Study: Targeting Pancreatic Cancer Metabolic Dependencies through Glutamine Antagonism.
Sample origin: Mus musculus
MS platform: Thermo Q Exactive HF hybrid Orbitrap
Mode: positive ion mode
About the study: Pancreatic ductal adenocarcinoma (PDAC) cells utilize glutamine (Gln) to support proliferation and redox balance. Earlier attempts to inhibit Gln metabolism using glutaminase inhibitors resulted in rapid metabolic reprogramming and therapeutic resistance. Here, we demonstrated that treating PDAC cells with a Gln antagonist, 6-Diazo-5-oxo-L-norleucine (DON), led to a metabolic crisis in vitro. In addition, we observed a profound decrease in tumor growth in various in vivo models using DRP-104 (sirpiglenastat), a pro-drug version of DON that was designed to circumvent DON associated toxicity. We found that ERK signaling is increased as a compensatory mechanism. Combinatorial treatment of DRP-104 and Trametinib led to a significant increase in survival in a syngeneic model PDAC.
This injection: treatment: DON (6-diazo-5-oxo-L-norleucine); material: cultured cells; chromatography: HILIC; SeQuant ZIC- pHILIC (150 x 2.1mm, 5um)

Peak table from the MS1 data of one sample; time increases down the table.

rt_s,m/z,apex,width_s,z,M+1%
197,215.1275,7.6e4,8,-,-
197,85.0653,7.1e4,12,-,-
197,107.0857,6.2e4,19,-,-
197,116.0707,5.4e4,33,-,-
197,692.5205,4.8e4,14,-,-
197,153.0909,4.2e4,8,-,-
197,103.0756,3.8e4,10,-,-
197,135.1167,3.8e4,13,-,-
198,180.0810,1.5e5,5,-,-
198,342.2633,1.4e5,7,-,-
198,231.1699,1.4e5,8,-,-
198,275.1417,1.3e5,5,-,-
198,216.1591,1.1e5,5,-,-
198,185.1171,1.1e5,12,-,-
198,117.1023,1.1e5,7,-,-
198,220.0967,1.0e5,7,-,-
198,184.0603,7.7e4,5,-,-
198,165.0908,7.2e4,21,-,-
198,131.0702,6.3e4,21,-,-
198,465.3443,5.9e4,12,-,-
198,123.0804,5.9e4,28,-,-
198,212.0199,5.6e4,16,-,-
198,142.0861,5.5e4,72,-,-
198,249.1844,5.0e4,28,-,-
198,380.1729,4.6e4,14,-,-
198,810.6788,3.6e4,13,-,-
199,122.0125,2.2e5,11,-,-
199,239.1387,1.8e5,21,-,-
199,78.0880,1.2e5,9,-,-
199,201.1119,9.3e4,7,-,-
199,133.0858,7.2e4,12,-,-
199,170.1174,6.1e4,29,-,-
199,213.0932,6.0e4,19,-,-
199,841.6484,5.3e4,89,-,-
199,384.2200,5.1e4,54,-,-
199,180.1016,4.2e4,17,-,-
199,122.0070,3.4e4,9,-,-
201,78.0993,1.4e5,9,-,-
201,122.0102,8.0e4,5,-,-
201,353.9352,4.7e4,9,-,-
201,823.6592,4.3e4,15,-,-
201,644.5804,4.2e4,12,-,-
201,93.8180,3.6e4,8,-,-
202,298.2734,1.3e5,42,-,-
202,186.1122,8.4e4,28,-,-
202,125.0709,7.4e4,30,-,-
202,169.0856,5.5e4,18,-,-
202,187.1438,5.3e4,15,-,-
202,689.5567,5.0e4,41,-,-
202,121.9848,4.8e4,28,-,-
202,102.1279,4.3e4,30,-,-
202,166.0860,4.1e4,20,-,-
203,78.0995,1.7e5,9,-,-
203,78.0769,1.6e5,19,-,-
203,213.0939,1.6e5,12,-,-
203,749.6163,1.3e5,44,-,-
203,78.0654,6.2e4,21,-,-
205,88.0761,1.8e5,54,-,-
205,194.0843,1.7e5,62,-,-
205,83.0609,1.3e5,202,-,-
205,124.0869,1.1e5,16,-,-
205,212.1500,1.0e5,33,-,-
205,99.0555,9.8e4,8,-,-
205,72.0814,7.4e4,29,-,-
205,403.9394,6.2e4,29,-,-
205,172.0966,4.0e4,26,-,-
205,847.6584,3.8e4,14,-,-
206,214.0986,2.3e5,63,-,-
206,705.5883,9.8e4,55,-,-
206,301.2923,6.9e4,48,-,-
206,310.2580,5.4e4,94,-,-
206,538.5174,4.7e4,27,-,-
206,835.6012,4.6e4,43,-,-
206,776.6054,4.6e4,95,-,-
206,664.5252,4.4e4,31,-,-
206,211.9827,3.8e4,105,-,-
206,81.0704,3.5e4,11,-,-
206,193.1295,3.4e4,21,-,-
208,122.0135,2.2e5,20,-,-
208,121.9905,1.6e5,39,-,-
208,672.6112,1.3e5,57,-,-
208,267.1444,8.6e4,28,-,-
208,755.5758,7.4e4,62,-,-
208,788.6676,6.1e4,14,-,-
208,202.1797,3.4e4,19,-,-
209,816.6402,1.5e5,120,-,-
209,646.5959,1.1e5,68,-,-
209,137.0707,5.4e4,13,-,-
209,122.0062,5.4e4,16,-,-
209,254.2473,4.7e4,23,-,-
209,217.1067,4.6e4,63,-,-
209,228.1224,4.4e4,27,-,-
209,78.1059,3.8e4,7,-,-
209,411.3071,3.4e4,8,-,-
209,674.5103,3.3e4,12,-,-
210,78.0992,1.2e5,10,-,-
210,190.0651,6.6e4,30,-,-
210,121.9846,6.2e4,24,-,-
210,122.0072,5.5e4,31,-,-
210,628.6007,5.0e4,62,-,-
210,340.2918,4.1e4,36,-,-
210,482.4029,3.9e4,9,-,-
210,212.2066,3.7e4,28,-,-
212,121.9897,1.5e5,10,-,-
212,488.0548,1.1e5,18,-,-
212,613.5576,7.3e4,30,-,-
212,673.6147,5.6e4,59,-,-
212,706.5915,4.7e4,81,-,-
212,204.0685,3.8e4,19,-,-
212,190.0529,3.1e4,24,-,-
213,122.0135,2.0e5,15,-,-
213,78.0992,1.3e5,13,-,-
213,611.5591,1.2e5,59,-,-
213,227.1750,8.2e4,32,-,-
213,122.0564,4.1e4,13,-,-
213,548.5024,3.0e4,19,-,-
214,157.1697,1.5e5,55,-,-
214,638.5697,8.5e4,42,1,49
214,583.5276,4.5e4,22,-,-
214,190.1071,4.1e4,61,-,-
216,612.5534,1.0e5,64,-,-
216,186.0582,7.9e4,20,-,-
216,198.0522,5.2e4,11,-,-
216,78.1103,5.1e4,31,-,-
216,166.0648,3.5e4,11,-,-
217,213.0945,1.7e5,16,-,-
217,250.0505,1.0e5,54,-,-
217,160.0755,9.7e4,16,-,-
217,734.6006,7.3e4,88,-,-
217,155.1064,4.9e4,24,-,-
217,222.0524,4.6e4,14,-,-
217,289.6400,3.9e4,26,-,-
217,315.2998,3.6e4,52,-,-
217,172.1329,3.4e4,14,-,-
218,702.5410,2.4e5,154,-,-
218,598.5749,4.8e4,51,-,-
218,383.9866,4.3e4,28,-,-
218,707.5757,4.1e4,52,-,-
218,757.5914,4.0e4,63,-,-
218,796.5823,3.1e4,18,-,-
218,606.4469,3.0e4,12,-,-
218,766.5365,3.0e4,7,-,-
218,96.0447,2.9e4,11,-,-
220,262.0461,2.4e5,30,1,16
220,78.0767,1.4e5,14,-,-
220,78.0880,1.3e5,15,-,-
220,122.0353,1.3e5,11,-,-
220,399.3460,4.2e4,9,-,-
220,826.6652,4.2e4,55,-,-
220,129.1022,4.1e4,11,-,-
220,631.6206,3.5e4,10,-,-
221,78.0994,1.5e5,19,-,-
221,121.9917,1.1e5,11,-,-
221,237.9107,3.9e4,20,-,-
221,692.5209,3.7e4,36,-,-
221,702.5616,3.5e4,31,-,-
221,242.2837,3.1e4,26,-,-
222,488.0596,9.4e4,11,-,-
222,162.0581,7.6e4,37,-,-
222,748.5780,7.2e4,27,-,-
222,798.5980,5.1e4,57,-,-
222,644.5800,5.0e4,35,-,-
222,139.0500,4.3e4,41,-,-
222,577.5172,4.1e4,48,-,-
222,186.2214,3.5e4,19,-,-
222,265.9786,3.2e4,22,-,-
224,122.0141,1.5e5,6,-,-
224,637.5744,6.8e4,60,-,-
224,810.6788,4.0e4,50,-,-
224,78.1040,3.7e4,41,-,-
224,848.6716,3.3e4,12,-,-
225,423.1814,1.0e5,59,-,-
225,788.6670,6.8e4,11,-,-
225,802.6274,6.0e4,51,1,56
225,263.9805,6.0e4,57,-,-
225,235.0799,4.6e4,52,-,-
225,395.3985,4.5e4,52,-,-
225,257.1643,3.7e4,10,-,-
225,151.0864,3.5e4,35,-,-
227,213.0946,1.6e5,31,-,-
227,78.0866,1.0e5,6,-,-
227,89.0602,8.9e4,25,-,-
227,212.0401,7.4e4,43,-,-
227,675.5415,5.7e4,38,-,-
227,168.9928,4.9e4,14,-,-
227,819.6283,4.1e4,29,-,-
228,396.9009,1.2e5,12,-,-
228,121.9880,1.0e5,4,-,-
228,147.0551,4.2e4,23,-,-
228,336.1797,3.3e4,41,-,-
229,169.0758,1.2e5,21,-,-
229,206.0244,6.1e4,42,-,-
229,332.9635,5.5e4,14,-,-
231,147.9834,6.9e4,148,-,-
231,121.9675,4.4e4,18,-,-
231,314.2761,3.7e4,50,-,-
231,132.1018,3.2e4,20,-,-
231,823.6371,2.9e4,18,-,-
232,581.5484,5.7e4,76,1,46
232,398.8984,5.0e4,12,-,-
